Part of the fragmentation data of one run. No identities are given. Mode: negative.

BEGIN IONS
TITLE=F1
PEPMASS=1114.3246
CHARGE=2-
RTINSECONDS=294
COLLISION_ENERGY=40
1031.3015 999
1031.8014 525
950.2704 206
981.3008 192
225.0385 132
1032.3135 125
1114.3129 124
950.7808 114
900.2670 103
383.1207 102
221.0663 98
243.0488 95
181.0113 93
981.8047 93
387.0929 81
545.1703 68
1063.8253 59
224.8481 59
153.0164 59
405.1018 52
195.0280 51
179.0558 48
951.2932 47
792.2844 41
161.0444 41
524.3871 39
728.3766 37
381.1352 36
END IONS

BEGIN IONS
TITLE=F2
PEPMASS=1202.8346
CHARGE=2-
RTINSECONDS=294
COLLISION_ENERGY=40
1202.8318 999
1152.8313 613
217.8930 342
1042.7988 341
217.8661 311
1153.3318 273
1193.8219 269
1092.8007 260
182.0215 196
1143.8207 194
1194.3303 187
1043.3127 174
221.0670 163
242.0439 162
1184.8064 161
383.1210 161
1142.8197 160
1093.3036 131
1144.3293 129
268.0594 126
1143.3245 112
303.4479 97
1185.2994 91
2301.1667 89
179.0560 80
545.1707 79
348.0473 78
859.6293 73
263.0799 67
225.0386 65
510.0974 59
497.0786 53
END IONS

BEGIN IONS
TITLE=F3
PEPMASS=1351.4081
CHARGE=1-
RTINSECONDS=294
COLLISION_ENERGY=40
383.1192 999
1351.4066 880
221.0661 757
1251.3904 473
113.0231 447
101.0231 391
161.0444 363
545.1719 347
179.0551 250
131.0337 200
143.0337 149
1031.3322 134
1231.3639 134
263.0769 127
119.0336 114
1131.3490 111
125.0231 103
707.2255 100
1333.3944 97
869.2789 96
1233.3807 92
95.0125 70
365.1085 63
99.0073 63
1252.3915 63
159.0285 52
527.1616 52
97.0283 48
384.1224 41
323.0977 40
150.1546 39
203.0559 32
485.1491 31
END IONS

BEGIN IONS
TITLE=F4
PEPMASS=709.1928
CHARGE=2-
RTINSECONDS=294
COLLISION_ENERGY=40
626.1685 999
545.1416 449
626.6694 347
576.1597 334
99.0075 299
243.0480 153
181.0109 150
113.0231 139
545.6427 113
139.0001 110
153.0156 97
576.6629 96
405.1003 86
225.0375 86
658.6917 86
387.0912 83
117.0178 77
101.0233 74
383.1210 63
567.1520 63
627.1700 55
495.1357 55
221.0661 55
829.2159 48
195.0271 44
161.0443 41
128.0344 37
667.1765 32
265.0322 31
219.0508 30
END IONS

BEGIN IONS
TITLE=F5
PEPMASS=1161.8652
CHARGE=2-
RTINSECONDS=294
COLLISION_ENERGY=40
1111.3207 999
383.1189 970
1051.3290 952
1051.8302 831
221.0659 697
1152.3372 605
970.3032 556
1111.8171 517
1061.3116 484
545.1713 478
1102.3202 366
1152.8307 354
707.2250 341
1052.3268 312
161.0443 310
970.7998 299
1061.8118 249
869.2803 231
1101.3408 205
1001.3168 196
1112.3148 195
1102.8235 188
179.0547 178
1101.8412 171
182.0213 163
1153.3256 151
1031.3315 149
1001.8164 146
263.0770 143
1011.3071 136
971.3011 134
384.1220 129
1021.8200 126
527.1635 120
485.1516 120
1021.3193 117
END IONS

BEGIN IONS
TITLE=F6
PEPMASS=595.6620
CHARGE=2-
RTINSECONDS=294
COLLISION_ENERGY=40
595.6632 999
134.0460 422
158.9242 237
99.0075 234
485.1454 121
402.9947 117
383.1185 115
111.0187 98
101.0231 88
96.9683 83
113.0232 78
272.9573 73
221.0671 71
515.1627 62
161.0445 58
788.3338 51
384.9846 51
442.1938 50
85.0279 40
89.0228 39
128.0335 37
586.6573 35
323.0259 33
384.1220 32
305.0163 32
485.6487 32
88.0388 31
603.2620 30
179.0544 29
131.0332 29
119.0332 28
545.1716 26
303.4487 26
100.0105 25
871.2813 24
176.9346 24
END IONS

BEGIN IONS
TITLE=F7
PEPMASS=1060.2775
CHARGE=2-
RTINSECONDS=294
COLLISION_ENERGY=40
1060.2789 999
1051.2734 377
1051.7754 276
1010.2691 220
242.0430 174
182.0213 154
1010.7717 111
1042.2673 106
1001.2647 99
1052.2728 95
950.2745 89
383.1189 73
1042.7715 72
950.7736 65
1478.4570 55
221.0658 54
869.2615 49
1001.7556 48
268.0594 44
992.2753 41
800.2236 39
1011.2653 36
1000.2736 34
545.1703 33
161.0446 32
1860.5322 32
243.0480 30
770.2068 28
960.2623 27
1418.4293 26
900.2678 25
707.2242 24
1479.4395 24
991.2527 21
992.7690 20
1043.2764 19
END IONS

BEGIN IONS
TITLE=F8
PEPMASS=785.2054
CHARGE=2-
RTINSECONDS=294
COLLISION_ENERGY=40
707.1965 999
626.1685 361
707.6957 318
243.0482 307
181.0107 286
113.0228 260
225.0373 246
405.0995 230
675.1680 217
387.0906 205
138.9999 194
657.1901 192
153.0158 179
1535.4365 162
1315.3809 153
674.6601 144
1415.3954 129
657.6898 121
549.1423 115
626.6699 114
785.1998 101
125.0231 99
724.6635 95
161.0446 93
165.0154 90
195.0267 89
594.1452 86
545.1707 83
383.1195 83
567.1569 82
736.7060 81
221.0660 80
1536.4022 77
1517.4269 75
1316.3771 68
624.6522 67
END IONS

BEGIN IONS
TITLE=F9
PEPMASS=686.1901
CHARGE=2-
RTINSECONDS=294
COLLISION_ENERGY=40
626.1686 999
576.1600 688
545.1423 608
99.0074 455
626.6677 404
113.0232 230
545.6404 209
576.6624 205
181.0106 204
243.0484 189
138.9997 138
117.0182 130
153.0157 126
387.0900 125
495.1339 123
101.0231 120
405.1023 112
225.0374 108
383.1195 91
526.1538 83
221.0664 78
577.1567 75
829.2214 74
567.1511 73
219.0511 62
505.1183 61
495.6374 55
636.1576 55
195.0266 49
161.0443 44
627.1766 44
140.0109 43
141.0164 43
667.1730 39
265.0327 37
125.0225 35
END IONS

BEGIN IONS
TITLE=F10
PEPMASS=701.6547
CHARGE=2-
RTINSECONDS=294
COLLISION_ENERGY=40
99.0076 999
591.6248 436
651.6431 364
541.6176 303
701.6557 274
592.1293 163
641.6341 154
542.1229 128
570.6230 127
303.4441 127
520.6129 121
642.6415 117
652.1509 116
1084.2545 114
922.1848 109
642.1379 102
601.6359 97
592.6359 88
101.0232 88
1304.2946 85
510.5984 80
760.1358 80
172.9542 77
171.9468 74
693.1460 71
184.9535 68
538.0609 68
621.1392 65
113.0235 65
333.9977 65
489.5945 64
111.0190 64
274.9866 59
652.6581 59
718.1331 57
103.9189 56
END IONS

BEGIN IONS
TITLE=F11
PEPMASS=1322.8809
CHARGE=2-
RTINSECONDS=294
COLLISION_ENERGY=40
1322.8771 999
1272.8702 701
1273.3716 530
1313.8716 360
1222.8645 252
1314.3704 243
1263.8673 200
383.1191 148
1223.3568 141
1264.3622 136
221.0658 132
182.0214 110
1273.8569 93
545.1684 93
1253.8424 82
707.2255 82
242.0429 68
1314.8728 67
1172.8561 65
1304.8665 60
1154.3333 53
1213.8606 51
830.2297 50
668.1806 50
992.2941 49
1203.8417 48
974.2806 46
1254.8639 46
1622.4811 44
506.1281 40
1254.3539 39
268.0592 39
1173.3553 37
1460.4314 36
1640.5104 35
1214.3500 33
END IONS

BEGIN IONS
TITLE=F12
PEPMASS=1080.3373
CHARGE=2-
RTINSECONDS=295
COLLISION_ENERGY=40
1080.3232 999
970.3027 603
383.1189 416
970.7996 384
889.2758 343
1029.7908 342
1030.2927 315
221.0659 310
545.1713 234
1071.3132 215
889.7760 199
979.7833 175
707.2249 166
1020.7992 153
161.0443 146
920.2949 142
980.2820 134
1030.7957 126
1021.3000 125
1071.8146 120
1020.3092 114
869.2783 112
971.2933 110
1070.7932 107
940.2922 107
179.0549 84
1031.3159 81
263.0769 71
182.0214 70
859.2667 68
929.7738 65
808.2495 61
920.7884 60
527.1621 59
868.2715 58
930.2747 54
END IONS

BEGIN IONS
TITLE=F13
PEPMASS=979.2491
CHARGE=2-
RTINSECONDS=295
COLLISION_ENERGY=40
979.2526 999
140.0106 517
970.2468 409
970.7448 242
929.2438 234
869.2510 144
242.0430 135
182.0212 134
929.7421 119
961.2416 98
920.2386 84
383.1182 77
869.7463 71
1316.3948 71
719.1969 63
788.2206 62
221.0655 59
961.7406 54
268.0591 51
919.2479 42
879.2393 37
545.1699 36
920.7285 35
971.2380 34
911.2318 33
1256.3693 31
930.2441 29
719.6973 29
870.2405 29
707.2230 28
788.7223 28
161.0445 28
689.1883 25
243.0477 25
1154.3416 23
1698.4181 23
END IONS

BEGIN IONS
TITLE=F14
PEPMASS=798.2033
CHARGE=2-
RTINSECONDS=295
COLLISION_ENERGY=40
637.6647 999
687.6708 480
140.0104 457
747.6963 420
638.1636 371
715.1795 344
113.0232 290
218.3088 256
748.1915 255
688.1710 237
182.0209 233
665.1725 219
242.0430 207
738.6876 165
737.6833 159
798.1995 148
348.0464 145
383.1190 141
788.6971 135
268.0594 125
634.1575 125
715.6841 121
991.2775 112
638.6711 106
739.1954 106
665.6816 100
117.0180 95
688.6787 93
218.3348 92
748.7015 88
545.1737 86
738.1799 83
161.0446 81
221.0661 78
234.0144 73
161.9924 68
END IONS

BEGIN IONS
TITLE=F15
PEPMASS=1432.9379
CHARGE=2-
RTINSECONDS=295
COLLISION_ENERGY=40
1351.4050 999
1513.4584 913
383.1192 485
1352.4043 452
1514.4524 404
545.1712 355
221.0659 321
707.2240 278
869.2806 233
1189.3562 186
1251.3884 185
1413.4434 172
1031.3312 158
1675.5121 119
1515.4309 97
1353.4105 85
527.1628 74
708.2354 73
263.0775 72
1414.4374 61
546.1764 60
870.2833 59
384.1217 57
1252.4019 53
1676.5187 50
1231.3785 49
689.2159 48
1190.3474 48
1032.3312 46
323.0987 31
1193.3859 30
END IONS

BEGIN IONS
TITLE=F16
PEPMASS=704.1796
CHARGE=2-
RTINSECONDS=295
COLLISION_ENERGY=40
626.1679 999
181.0115 960
99.0073 877
225.0375 783
243.0487 699
1373.4019 620
387.0923 522
1153.3433 514
1253.3346 436
549.1434 427
626.6709 399
153.0161 392
405.0992 391
113.0229 324
545.1534 317
138.9996 275
303.4380 271
1374.3912 269
1021.0467 250
567.1578 249
419.7784 242
383.1188 241
643.6487 234
832.9836 228
195.0264 226
265.0317 225
221.0658 222
423.4274 218
1093.1195 217
556.2457 207
184.5501 206
181.0265 203
101.0233 199
543.5281 198
128.0344 179
171.9556 176
END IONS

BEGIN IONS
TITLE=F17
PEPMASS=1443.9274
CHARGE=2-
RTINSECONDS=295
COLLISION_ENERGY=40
1351.4039 999
1373.3794 742
1535.4346 742
1513.4517 739
383.1184 618
1352.4027 452
221.0659 446
545.1724 420
1514.4473 409
1536.4536 358
1374.4033 330
243.0479 323
707.2269 294
387.0919 271
225.0374 267
405.0981 236
869.2833 217
1153.3345 195
1415.3979 177
1413.4447 150
1189.3525 138
697.2551 134
567.1522 132
1253.3617 132
1251.4009 118
1031.3257 112
1315.3660 110
303.4334 109
549.1433 107
1211.3418 107
1537.4595 102
263.0775 99
1675.5145 97
1190.3479 89
1375.4325 85
991.3011 84
END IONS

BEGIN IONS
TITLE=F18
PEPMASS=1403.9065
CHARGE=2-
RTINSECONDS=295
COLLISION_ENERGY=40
1403.9036 999
1354.3965 712
1353.8964 526
1395.4000 406
1394.9004 371
1354.8965 358
1345.4001 253
1303.8889 243
1304.3804 240
221.0666 236
1344.8864 220
383.1187 216
1395.8774 176
707.2229 126
545.1744 122
1304.8981 110
242.0430 100
1334.8804 96
1335.3552 83
992.2784 82
1154.3456 81
830.2396 81
1253.8868 80
268.0578 76
506.1286 76
1295.3849 74
1345.9033 70
869.2775 68
1478.4349 66
1335.8748 64
1386.4148 64
1622.4780 63
1298.3855 62
1385.8589 58
1396.3552 54
650.1619 52
END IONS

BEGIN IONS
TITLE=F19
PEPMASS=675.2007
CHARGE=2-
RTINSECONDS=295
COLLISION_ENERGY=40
565.1694 999
99.0075 869
484.1427 524
383.1189 440
565.6710 330
515.1606 327
545.1720 306
113.0231 282
221.0659 275
675.2000 265
101.0230 237
463.1374 226
707.2258 178
161.0444 172
484.6428 140
535.1585 140
454.1320 134
179.0551 129
544.1627 129
615.1772 126
515.6615 92
217.6941 87
382.1106 87
143.0337 86
263.0771 82
119.0336 78
131.0338 76
869.2781 76
666.1969 76
463.6377 72
117.0183 54
219.0500 53
535.6580 52
969.3005 48
615.6837 45
566.1708 44
END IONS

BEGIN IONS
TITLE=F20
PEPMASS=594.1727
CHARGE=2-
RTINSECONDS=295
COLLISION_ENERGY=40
99.0075 999
484.1428 585
383.1190 370
221.0660 255
545.1721 226
101.0231 208
484.6444 208
113.0231 185
382.1115 180
403.1164 129
161.0444 121
89.0231 117
807.2438 115
119.0336 99
463.1376 98
373.1062 93
707.2250 93
454.1327 87
869.2779 87
85.0283 85
179.0553 78
434.1342 73
131.0338 70
594.1733 70
301.0845 67
143.0337 58
263.0771 57
219.0514 49
969.2917 48
117.0180 47
384.1243 46
83.0125 44
141.0185 41
382.6123 38
534.1520 38
503.1624 36
END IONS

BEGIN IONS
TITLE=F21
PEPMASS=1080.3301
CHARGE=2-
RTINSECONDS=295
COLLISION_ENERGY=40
1080.3176 999
1029.7902 584
1030.2917 478
970.3031 428
383.1189 385
979.7835 332
221.0660 285
970.7983 279
889.2761 254
980.2827 235
545.1716 225
1071.3073 208
1030.7930 195
1020.7927 178
1070.7960 167
707.2256 161
161.0444 142
182.0213 137
929.7747 134
889.7773 124
1021.2971 116
1071.8104 113
980.7828 104
869.2782 96
971.2935 89
930.2767 85
1020.3060 84
920.2959 83
1031.3124 80
242.0429 78
179.0551 73
668.1812 70
920.7877 57
940.2924 57
992.2879 57
830.2355 56
END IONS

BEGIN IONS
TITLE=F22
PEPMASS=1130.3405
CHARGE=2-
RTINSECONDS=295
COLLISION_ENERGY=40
1080.3315 999
1130.3427 930
1080.8303 610
383.1190 510
970.3029 396
221.0660 345
545.1717 260
889.2766 233
970.8002 219
707.2255 209
1071.3270 166
161.0445 162
1081.3292 162
869.2774 159
1020.3081 123
1071.8298 109
1121.3345 103
889.7792 102
179.0548 96
1031.3346 88
1021.3151 79
940.2955 79
263.0769 74
1070.3156 71
971.3030 69
527.1606 66
485.1498 66
689.2134 58
808.2456 58
1020.8116 55
920.2968 55
1070.8226 50
859.2643 50
1121.8334 49
365.1081 47
323.0981 47
END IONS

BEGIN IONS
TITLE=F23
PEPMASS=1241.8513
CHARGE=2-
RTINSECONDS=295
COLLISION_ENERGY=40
1241.8572 999
1191.8491 874
1192.3403 762
1141.8398 410
1232.8525 327
1192.8320 310
1233.3541 300
1142.3328 274
1182.8472 261
383.1190 240
221.0659 202
1183.3358 189
182.0213 170
545.1711 135
1091.8282 132
1233.8409 126
242.0426 105
1142.8248 98
707.2260 98
1132.8323 89
1183.8303 88
668.1813 83
1193.3370 80
830.2336 78
1173.3293 74
1092.3228 69
869.2756 68
992.2892 67
1172.8282 66
506.1267 60
1460.4418 59
179.0543 58
1173.8210 56
268.0587 55
812.2267 54
1122.8163 53
END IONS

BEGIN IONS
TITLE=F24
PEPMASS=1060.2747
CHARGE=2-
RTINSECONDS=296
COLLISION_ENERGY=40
1060.2806 999
1051.2747 361
950.2762 350
1010.2708 252
1051.7755 231
950.7733 176
242.0425 150
1010.7676 141
869.2505 138
1000.2806 127
182.0215 110
383.1189 107
1042.2711 97
1000.7831 91
900.2702 79
221.0656 78
1001.2734 74
1052.2773 67
1042.7621 60
1001.7608 57
545.1738 53
243.0477 51
869.7479 50
951.2721 48
1478.4351 47
181.0109 47
800.2233 47
992.2719 45
707.2266 43
225.0371 43
770.2044 39
161.0437 36
1011.2654 35
387.0900 35
268.0587 34
567.1560 31
END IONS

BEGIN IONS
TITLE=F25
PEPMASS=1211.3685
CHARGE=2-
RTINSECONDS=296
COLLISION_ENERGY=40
1161.3628 999
1091.2920 910
1161.8557 813
383.1188 635
991.2761 607
181.0108 520
221.0660 431
387.0901 409
243.0481 361
225.0372 356
1051.3270 352
545.1715 339
1162.3446 326
405.1004 306
1193.3322 304
1092.2933 224
1051.8262 223
829.2230 216
707.2255 210
1152.3596 200
265.0324 200
567.1524 176
970.3054 175
869.2819 154
195.0266 153
667.1707 144
549.1434 141
992.2825 133
1152.8558 132
1101.3396 117
1202.3578 112
179.0554 111
487.1066 109
505.1183 104
1194.3389 103
970.8033 100
END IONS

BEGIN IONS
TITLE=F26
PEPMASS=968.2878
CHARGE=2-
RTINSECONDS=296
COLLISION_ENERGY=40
918.2792 999
968.2875 789
808.2494 680
918.7787 570
383.1190 471
727.2233 368
221.0659 344
808.7499 299
545.1713 290
909.2737 223
707.2251 211
161.0443 171
858.2573 160
869.2780 156
727.7242 150
959.2821 137
919.2767 127
758.2415 125
909.7757 108
697.2120 104
778.2388 94
179.0548 92
858.7573 85
646.1976 80
908.2647 80
959.7808 80
143.0335 76
706.2177 76
859.2633 74
263.0767 73
1031.3303 67
625.1909 64
787.2460 61
527.1610 57
809.2530 56
778.7407 54
END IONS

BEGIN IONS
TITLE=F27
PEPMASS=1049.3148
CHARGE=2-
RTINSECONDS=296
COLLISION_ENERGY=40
999.3050 999
1049.3105 980
999.8052 671
889.2754 480
383.1189 464
221.0658 328
808.2496 282
889.7770 280
545.1718 256
707.2255 204
990.3015 182
161.0444 167
869.2772 147
1000.3011 135
939.2844 128
808.7513 122
990.8005 111
1040.3071 107
179.0549 87
859.2646 80
727.2227 76
263.0770 75
989.2952 74
1031.3281 73
839.2674 72
1040.8107 71
939.7853 70
940.2899 69
890.2808 59
778.2372 58
485.1497 57
365.1079 54
787.2435 52
689.2145 52
868.2699 50
527.1619 50
END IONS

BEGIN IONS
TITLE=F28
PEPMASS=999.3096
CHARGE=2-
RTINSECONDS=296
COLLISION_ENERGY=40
999.2971 999
889.2761 805
808.2496 500
889.7763 449
383.1187 444
948.7656 391
221.0659 348
949.2653 326
545.1716 250
808.7499 214
898.7562 207
140.0104 206
707.2253 176
990.2904 167
161.0443 165
899.2587 161
839.2672 157
939.7719 147
949.7646 137
939.2857 134
869.2793 119
890.2734 118
839.7641 108
940.2717 107
990.7909 106
859.2639 106
179.0550 99
989.7715 92
143.0336 85
182.0213 83
787.2471 83
848.7458 83
727.2216 80
778.2401 80
263.0772 76
859.7701 66
END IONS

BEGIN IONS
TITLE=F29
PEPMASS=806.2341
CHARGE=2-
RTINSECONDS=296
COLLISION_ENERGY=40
646.1964 999
756.2259 957
806.2333 546
383.1190 481
565.1693 477
756.7278 408
221.0659 374
545.1716 334
646.6973 300
113.0231 288
707.2262 259
747.2214 237
544.1635 205
696.2054 204
596.1872 187
161.0442 185
869.2778 175
625.1899 145
179.0550 134
616.1840 132
565.6705 131
535.1585 130
746.2157 110
747.7195 104
484.1423 94
696.7080 91
131.0338 84
143.0336 82
797.2301 81
263.0767 77
463.1354 65
125.0234 62
757.2294 60
117.0180 59
647.1980 58
119.0330 57
END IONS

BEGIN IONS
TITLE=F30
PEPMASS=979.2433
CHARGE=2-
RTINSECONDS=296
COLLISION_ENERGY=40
979.2556 999
140.0105 449
869.2488 427
970.2486 377
929.2430 262
970.7471 248
869.7500 222
788.2225 158
929.7439 120
242.0429 116
919.2558 115
182.0214 109
383.1189 101
920.2428 97
819.2402 90
221.0658 83
961.2394 82
919.7566 72
181.0110 70
243.0480 69
788.7229 62
971.2404 55
1316.3855 53
870.2474 50
387.0906 50
545.1720 48
879.2350 47
161.0445 46
707.2228 45
138.9998 45
719.1956 45
153.0155 44
920.7338 43
819.7443 40
225.0369 39
911.2368 37
END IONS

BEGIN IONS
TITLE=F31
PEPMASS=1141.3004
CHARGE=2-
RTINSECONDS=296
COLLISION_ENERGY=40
1141.3109 999
1031.3022 398
1132.3025 389
1132.7964 240
1091.2960 224
1031.8009 204
950.2781 127
1081.3088 121
242.0422 114
383.1179 111
182.0214 103
1123.2903 96
1091.7920 89
221.0657 83
1133.2753 77
1082.3048 77
981.2867 74
1081.8331 72
243.0476 71
545.1696 62
881.2484 57
950.7747 57
268.0584 55
225.0370 51
387.0891 50
181.0105 49
161.0443 48
1123.7909 41
981.7993 41
405.0998 40
1032.3053 37
869.2760 33
1082.7827 33
851.2397 32
1072.2806 30
707.2252 30
END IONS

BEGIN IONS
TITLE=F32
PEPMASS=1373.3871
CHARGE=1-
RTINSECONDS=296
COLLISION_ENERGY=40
243.0481 999
1253.3458 986
1153.3254 975
181.0108 963
225.0375 835
113.0230 734
1373.3920 726
387.0899 611
153.0157 603
405.1009 545
138.9999 521
383.1194 514
991.2740 397
195.0265 383
221.0660 340
165.0159 266
99.0076 262
140.0102 248
101.0231 222
265.0330 212
1355.3777 210
545.1707 200
151.0005 171
567.1558 160
161.0448 156
1154.3334 145
125.0231 140
143.0337 140
345.0794 114
1254.3604 111
141.0161 109
179.0548 109
117.0184 97
205.0113 94
131.0339 94
123.0053 91
END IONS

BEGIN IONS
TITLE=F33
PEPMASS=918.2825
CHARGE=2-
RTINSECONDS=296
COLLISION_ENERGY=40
808.2501 999
918.2742 821
727.2229 551
383.1190 496
808.7492 449
221.0659 374
545.1713 290
758.2409 275
867.7386 270
727.7231 224
868.2418 220
707.2253 210
817.7307 199
161.0445 198
140.0106 181
909.2681 156
858.2578 135
697.2120 132
869.2762 129
758.7396 128
818.2314 125
778.2418 120
858.7498 110
646.1965 108
179.0550 107
131.0336 95
677.2141 94
706.2166 93
859.2583 91
909.7723 89
767.7233 85
143.0336 84
868.7425 82
809.2478 80
263.0769 78
1031.3293 74
END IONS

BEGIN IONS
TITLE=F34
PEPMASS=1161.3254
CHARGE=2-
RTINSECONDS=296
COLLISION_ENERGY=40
1161.3290 999
1110.8185 961
1111.3147 719
1060.8091 481
1061.3098 339
1151.8262 323
1111.8099 318
383.1190 312
1152.3208 290
221.0659 246
1101.8130 224
182.0213 194
1102.3130 186
1010.8005 181
545.1711 172
1051.8138 155
1051.3289 140
1061.8083 138
707.2258 129
161.0444 122
1152.8113 120
242.0429 115
1011.3032 106
1052.3118 93
830.2339 93
668.1804 90
992.2848 83
869.2813 77
1154.3370 76
1091.8042 70
179.0547 69
506.1277 67
1102.8046 67
1316.3927 64
650.1696 63
1460.4320 63
END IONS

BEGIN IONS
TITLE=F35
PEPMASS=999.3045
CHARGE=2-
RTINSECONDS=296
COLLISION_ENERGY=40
999.2910 999
889.2762 623
948.7656 616
949.2659 479
383.1188 418
889.7742 392
808.2505 358
898.7558 354
140.0105 327
221.0660 326
899.2578 234
545.1714 234
990.2850 200
949.7628 181
808.7497 181
939.7704 175
707.2249 172
161.0444 164
848.7493 146
839.2663 134
182.0212 133
940.2701 122
989.7681 114
869.2775 107
890.2668 107
242.0430 103
839.7608 102
179.0551 94
899.7610 88
849.2495 86
990.7885 85
939.2888 83
143.0336 77
668.1810 76
263.0770 71
859.2639 71
END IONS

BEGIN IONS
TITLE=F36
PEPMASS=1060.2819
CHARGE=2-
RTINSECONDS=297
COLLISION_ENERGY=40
1060.2826 999
950.2768 477
1051.2740 341
950.7753 277
1051.7793 242
1010.2698 198
869.2496 189
1000.2826 164
1010.7727 139
242.0428 124
383.1190 123
182.0217 116
1001.2747 112
1000.7831 101
900.2675 99
221.0659 93
1042.2679 85
869.7483 80
243.0478 78
181.0111 73
951.2618 69
1052.2833 67
545.1708 64
1042.7679 62
225.0372 61
387.0905 56
707.2204 50
1001.7695 50
405.1005 49
268.0582 48
161.0448 45
800.2234 42
567.1525 39
1478.4525 38
900.7720 38
153.0153 37
END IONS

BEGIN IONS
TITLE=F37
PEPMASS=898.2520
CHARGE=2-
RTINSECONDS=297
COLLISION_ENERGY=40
788.2222 999
707.1964 460
788.7246 386
898.2476 288
838.2322 287
738.2154 249
181.0108 207
707.6967 156
243.0482 146
838.7305 135
225.0374 115
383.1188 115
387.0895 105
153.0153 101
138.9999 100
221.0658 89
405.1002 86
220.7749 81
738.7137 80
195.0272 74
161.0448 66
545.1730 66
889.2468 65
789.2303 57
567.1547 54
729.2075 53
889.7445 50
179.0549 39
143.0343 37
165.0155 36
788.0535 36
549.1429 33
125.0233 33
263.0782 32
657.1885 31
END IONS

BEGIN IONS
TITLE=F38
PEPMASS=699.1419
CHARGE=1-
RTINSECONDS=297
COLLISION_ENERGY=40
111.0187 999
218.1311 663
218.1065 500
699.1484 446
78.9578 379
134.0463 361
587.1161 274
211.0001 190
217.0840 177
662.5409 120
218.1633 116
250.8780 103
280.2870 97
END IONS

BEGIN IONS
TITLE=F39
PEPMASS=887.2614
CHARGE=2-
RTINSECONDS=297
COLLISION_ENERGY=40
837.2528 999
727.2233 800
887.2592 709
383.1189 483
837.7523 461
646.1963 458
221.0660 336
727.7241 309
545.1717 294
828.2477 290
707.2260 225
777.2306 208
161.0444 195
677.2147 174
869.2778 141
625.1901 140
616.1850 131
646.6970 128
697.2123 127
878.2521 118
179.0550 116
565.1691 112
828.7491 104
131.0337 99
706.2183 90
143.0338 85
778.2368 83
777.7349 83
1031.3303 80
263.0771 75
544.1650 75
827.2440 74
838.2523 72
756.2266 66
125.0232 62
878.7584 62
END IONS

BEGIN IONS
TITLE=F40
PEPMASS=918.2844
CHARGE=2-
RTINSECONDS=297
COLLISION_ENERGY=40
808.2499 999
867.7383 552
383.1191 526
727.2230 517
868.2390 441
808.7486 435
221.0661 399
817.7302 366
140.0106 338
545.1719 329
818.2313 274
758.2415 272
727.7242 235
161.0444 226
707.2254 207
909.2593 186
767.7229 168
869.2778 158
858.7427 152
182.0213 150
868.7400 149
758.7403 137
179.0550 133
859.2516 133
858.2579 132
778.2373 123
908.7432 117
131.0338 114
143.0338 108
697.2122 104
668.1807 101
706.2176 101
242.0430 100
809.2390 95
768.2248 95
909.7657 90
END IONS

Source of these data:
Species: Edwardsiella tarda
Instrument: Agilent 6470A
Strain: ATCC 15947
Time: 5 h
Medium: M9 minimal medium
Treatment: control (no arginine)
Material: Bacterial cells
This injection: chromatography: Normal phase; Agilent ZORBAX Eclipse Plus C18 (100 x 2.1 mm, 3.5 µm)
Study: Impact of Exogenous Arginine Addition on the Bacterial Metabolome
